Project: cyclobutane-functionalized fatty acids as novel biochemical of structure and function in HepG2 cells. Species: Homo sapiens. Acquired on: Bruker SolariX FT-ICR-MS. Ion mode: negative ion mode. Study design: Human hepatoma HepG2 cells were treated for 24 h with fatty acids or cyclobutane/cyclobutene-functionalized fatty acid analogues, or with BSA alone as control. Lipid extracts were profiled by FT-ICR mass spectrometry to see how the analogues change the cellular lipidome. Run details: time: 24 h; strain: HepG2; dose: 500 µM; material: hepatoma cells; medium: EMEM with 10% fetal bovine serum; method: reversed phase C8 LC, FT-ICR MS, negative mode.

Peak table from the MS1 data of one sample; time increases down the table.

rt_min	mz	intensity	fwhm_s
0.43	827.082	8.9e4	13
0.76	649.647	7.6e4	13
1.76	827.081	8.5e4	6
2.37	650.314	7.4e4	10
2.46	827.084	9.0e4	12
2.54	671.067	1.1e5	6
2.80	827.081	9.4e4	7
2.88	671.067	1.1e5	9
3.33	827.083	7.7e4	9
3.43	671.069	7.7e4	12
3.86	827.081	1.2e5	9
3.88	671.067	8.6e4	14
4.46	671.067	9.2e4	11
5.25	671.068	9.0e4	10
5.39	650.440	7.8e4	7
5.89	671.068	9.8e4	14
6.00	827.082	8.3e4	8
6.13	671.067	1.2e5	13
6.48	671.069	8.3e4	8
8.04	671.067	9.4e4	7
8.45	671.067	1.2e5	21
8.45	827.083	8.0e4	18
8.94	671.067	1.0e5	6
9.28	649.103	6.9e4	6
9.55	671.067	1.1e5	5
10.32	827.082	7.5e4	13
10.35	649.246	6.7e4	8
10.64	827.080	9.6e4	7
10.72	459.196	5.9e4	5
10.75	671.067	1.0e5	16
10.87	450.147	9.4e4	11
11.03	671.067	9.9e4	14
11.25	447.128	8.9e4	7
11.34	649.249	6.3e4	7
11.37	450.147	1.1e5	13
11.55	827.082	1.1e5	28
12.19	827.081	9.8e4	19
12.21	649.109	8.0e4	5
12.64	671.068	1.0e5	10
12.75	475.203	6.9e4	4
12.78	500.167	9.6e4	9
12.94	671.068	9.9e4	15
13.45	792.519	1.0e5	7
13.84	827.083	1.2e5	22
13.93	649.033	8.5e4	8
14.12	671.067	1.1e5	25
14.33	792.519	1.1e5	51
14.35	827.081	1.1e5	15
14.51	827.080	9.6e4	4
15.20	793.523	9.3e4	34
15.39	832.584	8.3e4	11
15.42	827.082	1.1e5	28
15.46	671.067	1.2e5	6
15.64	1730.888	7.2e4	10
15.78	793.523	9.7e4	4
15.90	649.150	8.4e4	8
15.91	671.067	1.1e5	11
15.91	375.227	6.7e4	8
15.96	827.082	1.2e5	13
15.96	341.267	8.2e4	13
16.02	793.523	1.3e5	13
16.05	293.177	9.1e4	10
16.09	387.229	1.2e5	9
16.12	827.082	8.3e4	5
16.17	671.067	1.2e5	59
16.26	325.182	1.2e5	9
16.33	857.651	9.7e4	11
16.36	597.441	8.3e4	13
16.40	1060.758	1.3e5	4
16.52	744.934	1.1e5	7
16.55	981.098	9.6e4	7
16.58	639.442	7.0e4	8
16.73	827.081	1.1e5	21
16.75	793.523	1.2e5	13
16.88	857.653	7.3e4	10
17.09	833.588	1.1e5	12
17.09	804.555	8.8e4	18
17.11	512.291	9.3e4	17
17.12	653.288	7.9e4	5
17.14	793.523	1.2e5	12
17.28	808.577	8.8e4	15
17.31	359.232	9.1e4	13
17.33	833.588	1.2e5	27
17.43	793.524	8.1e4	4
17.46	827.082	1.0e5	30
17.57	671.067	9.6e4	5
17.58	323.256	9.7e4	20
17.58	793.522	8.7e4	5
17.60	150.763	8.1e4	8
17.67	857.651	8.4e4	4
17.73	804.555	9.3e4	20
17.76	671.067	1.2e5	7
17.91	827.082	8.9e4	10
17.96	478.278	9.3e4	6
17.96	792.520	8.0e4	4
18.00	159.435	1.1e5	7
18.11	600.314	7.3e4	8
18.25	489.294	6.6e4	11
18.34	427.259	6.9e4	7
18.42	827.082	1.1e5	16
18.48	858.599	9.2e4	16
18.51	253.216	7.5e4	5
18.64	671.067	1.1e5	21
18.64	648.633	6.4e4	7
18.81	379.260	1.2e5	10
19.03	268.874	6.0e4	11
19.12	830.569	1.0e5	8
19.12	803.608	9.9e4	11
19.16	671.068	1.0e5	20
19.27	793.524	7.2e4	7
19.30	180.115	9.8e4	22
19.33	480.293	9.2e4	13
19.36	827.081	1.2e5	20
19.43	542.327	1.0e5	19
19.43	854.508	9.7e4	10
19.57	397.270	9.6e4	8
19.57	827.082	9.6e4	11
19.58	803.608	9.4e4	15
19.58	649.091	8.1e4	6
19.66	465.294	1.2e5	13
19.66	557.484	1.2e5	17
19.66	858.655	9.4e4	9
19.69	533.280	5.6e4	5
19.72	831.637	8.0e4	17
19.79	671.067	9.0e4	11
19.85	256.235	1.1e5	9
19.99	671.067	1.2e5	20
19.99	858.655	1.1e5	17
20.08	854.508	1.1e5	23
20.24	809.581	9.8e4	4
20.27	858.655	1.0e5	13
20.40	831.636	8.8e4	8
20.42	435.321	7.8e4	6
20.43	827.081	8.4e4	8
20.51	834.590	8.9e4	21
20.54	859.603	8.3e4	10
20.58	827.084	9.5e4	8
20.73	806.591	1.2e5	10
20.76	827.081	9.3e4	7
20.82	671.067	1.2e5	8
20.85	809.580	1.1e5	8
20.87	858.653	1.0e5	10
20.88	803.606	1.2e5	12
20.90	269.209	5.9e4	6
20.93	827.081	1.0e5	4
20.96	844.550	8.2e4	6
21.07	803.605	9.9e4	6
21.09	809.579	7.9e4	11
21.12	818.533	1.1e5	22
21.24	827.080	1.1e5	13
21.27	559.370	7.6e4	4
21.28	830.568	8.6e4	12
21.30	803.609	8.4e4	8
21.31	1044.822	1.3e5	13
21.31	671.067	1.1e5	12
21.40	309.277	1.2e5	4
21.48	803.608	1.1e5	7
21.48	268.874	1.1e5	146
21.51	403.317	8.9e4	13
21.54	827.083	1.0e5	5
21.60	831.637	1.3e5	24
21.61	830.569	9.9e4	16
21.69	803.607	5.8e4	8
21.81	827.080	1.1e5	9
21.88	148.641	1.2e5	12
21.91	1084.851	1.1e5	8
21.97	655.574	1.2e5	12
22.02	671.067	1.2e5	80
22.03	357.313	8.0e4	9
22.14	981.096	9.4e4	6
22.15	834.592	8.0e4	6
22.17	730.160	9.7e4	7
22.18	719.518	1.0e5	6
22.33	806.591	9.7e4	8
22.33	268.874	8.8e4	42
22.44	864.572	1.1e5	13
22.44	803.608	6.8e4	8
22.56	905.551	1.3e5	10
22.57	311.293	9.1e4	8
22.58	745.532	1.1e5	21
22.58	858.599	1.1e5	7
22.58	825.526	1.1e5	9
22.66	827.084	1.1e5	16
22.67	748.496	8.8e4	13
22.76	877.519	1.2e5	14
22.76	774.510	8.3e4	5
22.85	775.514	7.9e4	8
22.90	804.556	8.8e4	8
23.08	805.523	8.2e4	6
23.20	831.535	1.1e5	15
23.21	732.501	1.0e5	13
23.21	809.532	9.5e4	7
23.23	824.523	1.2e5	22
23.23	745.532	1.2e5	40
23.23	838.477	9.4e4	13
23.24	941.524	1.0e5	10
23.26	942.526	9.7e4	6
23.26	931.563	9.4e4	10
23.27	827.084	9.2e4	9
23.36	884.533	1.1e5	11
